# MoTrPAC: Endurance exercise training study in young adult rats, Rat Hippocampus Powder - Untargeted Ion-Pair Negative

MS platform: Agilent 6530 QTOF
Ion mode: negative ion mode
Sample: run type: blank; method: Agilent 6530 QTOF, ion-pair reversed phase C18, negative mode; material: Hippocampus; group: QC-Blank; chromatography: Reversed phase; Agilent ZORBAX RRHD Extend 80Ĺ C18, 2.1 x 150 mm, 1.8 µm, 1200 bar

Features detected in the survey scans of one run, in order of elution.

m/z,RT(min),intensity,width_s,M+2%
586.219,16.04,1.1e3,9,-
641.959,16.04,1.0e3,64,-
664.379,16.04,7.2e2,15,-
746.611,16.04,7.0e2,15,-
954.254,16.05,1.2e3,27,-
586.529,16.05,1.2e3,7,-
587.358,16.05,1.2e3,7,-
339.302,16.05,9.7e2,6,-
510.164,16.05,8.7e2,12,-
619.438,16.05,8.0e2,4,-
778.597,16.05,6.5e2,7,-
615.459,16.07,1.7e3,5,-
998.745,16.07,1.3e3,72,-
437.144,16.07,1.3e3,7,-
589.194,16.07,1.1e3,9,-
671.333,16.07,7.8e2,15,-
729.594,16.09,1.0e3,48,-
789.610,16.09,9.0e2,30,-
706.548,16.09,6.8e2,14,-
352.246,16.10,7.9e2,32,-
545.286,16.12,8.7e2,22,-
528.476,16.14,1.2e3,12,-
826.017,16.14,1.1e3,46,-
637.065,16.14,7.8e2,44,-
669.458,16.15,1.5e3,8,-
1083.722,16.15,1.3e3,38,-
678.000,16.15,1.0e3,11,-
732.453,16.15,1.0e3,9,-
1138.674,16.15,8.6e2,37,-
448.230,16.17,1.6e3,6,-
819.636,16.17,6.6e2,16,-
1004.000,16.19,1.2e3,35,-
63.993,16.19,9.5e2,9,-
559.471,16.19,8.7e2,12,-
722.041,16.19,6.9e2,54,-
468.283,16.19,6.7e2,8,-
445.256,16.20,1.3e3,10,-
997.741,16.20,1.2e3,22,-
451.203,16.20,1.1e3,8,-
283.263,16.20,7.8e2,16,-
1039.233,16.22,1.9e3,12,-
552.084,16.22,7.2e2,7,-
601.943,16.22,6.9e2,7,-
929.111,16.27,1.4e3,38,-
1151.909,16.27,1.1e3,48,-
132.924,16.27,9.5e2,19,-
896.979,16.27,9.2e2,55,-
658.835,16.27,8.5e2,12,-
595.491,16.27,8.4e2,14,-
742.808,16.27,8.1e2,18,-
821.034,16.29,1.3e3,28,-
554.003,16.29,9.5e2,13,-
1063.126,16.30,7.8e2,67,-
1040.036,16.32,1.8e3,5,-
781.080,16.32,1.3e3,61,-
269.249,16.32,1.2e3,9,-
819.580,16.32,1.1e3,6,-
339.301,16.34,9.4e2,5,-
827.785,16.34,8.5e2,15,-
1053.696,16.34,7.7e2,20,-
714.790,16.34,7.6e2,21,-
1024.000,16.34,7.6e2,18,-
1062.015,16.34,7.2e2,9,-
1082.720,16.35,1.3e3,24,-
1139.676,16.35,7.9e2,83,-
821.094,16.35,7.4e2,17,-
480.927,16.37,9.5e2,20,-
647.905,16.37,6.6e2,14,-
767.527,16.39,1.1e3,6,-
382.132,16.39,9.5e2,28,-
495.333,16.39,8.3e2,16,-
718.419,16.39,6.6e2,45,-
995.971,16.40,1.3e3,64,-
443.247,16.42,1.7e3,7,-
467.287,16.42,1.2e3,11,-
570.334,16.42,9.1e2,9,-
733.614,16.42,9.1e2,22,-
1075.966,16.42,8.6e2,70,-
590.393,16.42,8.6e2,28,-
799.766,16.42,7.2e2,32,-
506.245,16.44,1.4e3,5,-
1039.020,16.44,1.1e3,30,-
913.587,16.44,8.5e2,6,-
883.745,16.44,7.3e2,11,-
954.042,16.45,8.2e2,36,-
963.178,16.45,8.1e2,14,-
407.264,16.45,8.0e2,6,-
494.329,16.47,1.7e3,30,-
807.020,16.47,8.4e2,8,-
908.553,16.49,8.2e2,28,-
568.317,16.50,9.9e2,40,-
618.301,16.50,8.2e2,21,-
491.323,16.52,1.3e3,24,-
352.251,16.52,8.5e2,8,-
283.264,16.52,7.6e2,11,-
748.488,16.54,1.4e3,18,-
1189.442,16.54,1.1e3,54,-
761.802,16.54,9.1e2,27,-
935.518,16.55,1.4e3,55,-
937.581,16.55,7.8e2,8,-
782.550,16.57,8.7e2,23,-
328.199,16.57,8.7e2,25,-
769.528,16.57,7.0e2,19,-
1077.144,16.59,1.4e3,41,-
828.790,16.59,1.2e3,63,-
716.458,16.59,8.0e2,13,-
760.588,16.59,7.0e2,25,-
305.023,16.59,6.6e2,9,-
874.575,16.60,7.4e2,8,-
1075.965,16.60,6.7e2,10,-
459.328,16.62,1.5e3,7,-
807.613,16.62,1.4e3,16,-
1131.485,16.62,1.3e3,48,-
885.602,16.62,1.1e3,4,-
1050.482,16.62,9.7e2,40,-
352.246,16.62,7.8e2,18,-
528.474,16.62,7.4e2,19,-
896.631,16.62,6.7e2,17,-
763.578,16.64,1.3e3,10,-
1020.495,16.64,1.2e3,43,-
685.491,16.64,7.7e2,15,-
758.574,16.64,6.8e2,5,-
964.494,16.64,6.7e2,20,-
1016.734,16.65,9.1e2,41,-
821.031,16.65,6.7e2,9,-
843.561,16.67,1.9e3,17,-
572.312,16.67,1.1e3,16,-
852.499,16.67,9.9e2,33,-
496.309,16.67,9.6e2,12,-
957.549,16.67,7.4e2,11,-
963.179,16.67,6.7e2,4,-
864.590,16.69,1.4e3,8,-
820.600,16.69,1.4e3,19,-
1047.517,16.69,1.3e3,26,-
1105.469,16.69,9.5e2,44,-
422.215,16.69,6.9e2,14,-
641.956,16.69,6.8e2,16,-
907.547,16.70,1.4e3,25,-
477.952,16.70,1.2e3,58,-
880.528,16.70,1.2e3,21,-
847.571,16.70,1.1e3,8,-
765.500,16.70,9.5e2,10,-
677.997,16.70,8.4e2,30,-
707.550,16.70,8.1e2,19,-
920.028,16.70,7.8e2,34,-
1190.447,16.70,7.6e2,17,-
965.502,16.70,6.8e2,22,-
1133.449,16.72,1.4e3,32,-
669.449,16.72,1.1e3,56,-
654.584,16.72,7.1e2,15,-
704.568,16.72,7.1e2,19,-
878.557,16.74,1.7e3,18,-
1186.690,16.74,8.4e2,34,-
850.638,16.74,8.2e2,7,-
743.815,16.74,7.4e2,23,-
346.295,16.74,7.3e2,21,-
929.545,16.74,6.8e2,8,-
776.591,16.75,9.7e2,7,-
1049.472,16.75,9.3e2,48,-
590.393,16.75,8.3e2,5,-
468.284,16.75,6.8e2,6,-
821.036,16.77,9.6e2,28,-
846.778,16.77,8.9e2,38,-
1173.947,16.77,8.0e2,13,-
554.297,16.77,7.0e2,8,-
709.500,16.79,8.8e2,9,-
1071.191,16.79,6.7e2,35,-
1020.488,16.80,1.1e3,7,-
777.580,16.80,8.0e2,12,-
559.956,16.82,9.8e2,26,-
568.878,16.82,8.4e2,23,-
1022.453,16.82,7.7e2,22,-
820.605,16.84,1.9e3,5,-
879.516,16.84,1.7e3,40,-
963.491,16.84,1.7e3,38,-
705.519,16.84,1.3e3,22,-
545.282,16.84,1.2e3,30,-
298.156,16.84,1.0e3,13,-
369.302,16.84,9.8e2,7,-
683.948,16.84,8.8e2,11,-
565.902,16.84,7.9e2,16,-
765.950,16.84,7.2e2,11,-
681.979,16.84,6.9e2,11,-
1048.473,16.85,1.7e3,21,-
1017.475,16.85,6.9e2,8,-
494.328,16.87,1.8e3,15,-
484.277,16.87,1.2e3,17,-
929.544,16.89,1.3e3,5,-
931.543,16.89,1.1e3,14,-
712.618,16.89,8.5e2,10,-
1134.449,16.89,7.5e2,28,-
762.976,16.89,7.4e2,19,-
1089.979,16.89,6.6e2,11,-
737.526,16.90,1.3e3,27,-
989.440,16.90,1.0e3,22,-
576.377,16.90,1.0e3,45,-
758.578,16.90,8.4e2,8,-
772.666,16.90,8.1e2,10,-
783.564,16.90,7.4e2,10,-
651.434,16.90,7.2e2,23,-
